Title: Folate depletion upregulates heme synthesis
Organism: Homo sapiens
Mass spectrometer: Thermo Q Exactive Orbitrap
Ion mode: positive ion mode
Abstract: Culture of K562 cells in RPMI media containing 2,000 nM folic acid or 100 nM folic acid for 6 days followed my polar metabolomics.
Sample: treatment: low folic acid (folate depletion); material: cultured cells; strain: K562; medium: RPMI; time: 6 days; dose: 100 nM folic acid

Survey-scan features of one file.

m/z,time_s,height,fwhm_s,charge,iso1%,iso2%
118.086,18,1.6e6,17,-,-,-
74.097,33,1.1e7,9,-,-,-
74.097,40,9.6e6,11,-,-,-
130.159,42,1.6e6,21,-,-,-
74.097,51,8.6e6,6,-,-,-
130.159,51,1.7e6,19,-,-,-
74.097,77,5.7e6,9,-,-,-
74.097,82,7.2e6,11,-,-,-
74.097,90,5.6e6,9,-,-,-
838.558,95,2.3e6,6,-,-,-
627.534,95,2.1e6,6,1,48,-
836.544,95,2.0e6,9,1,60,-
904.591,95,1.8e6,9,-,-,-
87.398,97,2.1e6,6,-,-,-
84.619,97,2.0e6,6,-,-,-
885.367,97,1.7e6,9,1,45,-
385.274,97,1.7e6,15,-,-,-
786.600,99,1.0e8,13,1,46,26
808.584,99,4.1e7,13,1,50,-
782.569,99,3.6e7,13,1,47,-
784.584,99,2.8e7,13,1,43,-
391.284,99,2.5e7,11,1,27,-
806.569,99,2.1e7,13,1,49,-
810.599,99,1.9e7,13,1,49,-
834.600,99,1.5e7,13,1,45,-
436.342,99,1.4e7,13,1,27,4
832.585,99,1.0e7,13,1,53,-
780.553,99,1.0e7,13,1,50,-
836.614,99,9.3e6,13,1,49,25
149.023,99,8.9e6,9,1,9,-
812.615,99,8.5e6,13,1,44,-
814.631,99,8.4e6,15,1,42,17
744.554,99,6.9e6,15,1,46,-
774.600,99,6.4e6,13,1,41,9
772.584,99,6.0e6,13,1,51,-
766.537,99,5.7e6,15,1,55,-
792.589,99,4.6e6,13,1,49,-
87.399,99,4.0e6,9,-,-,-
750.541,99,3.7e6,15,1,56,-
766.573,99,3.6e6,13,1,59,-
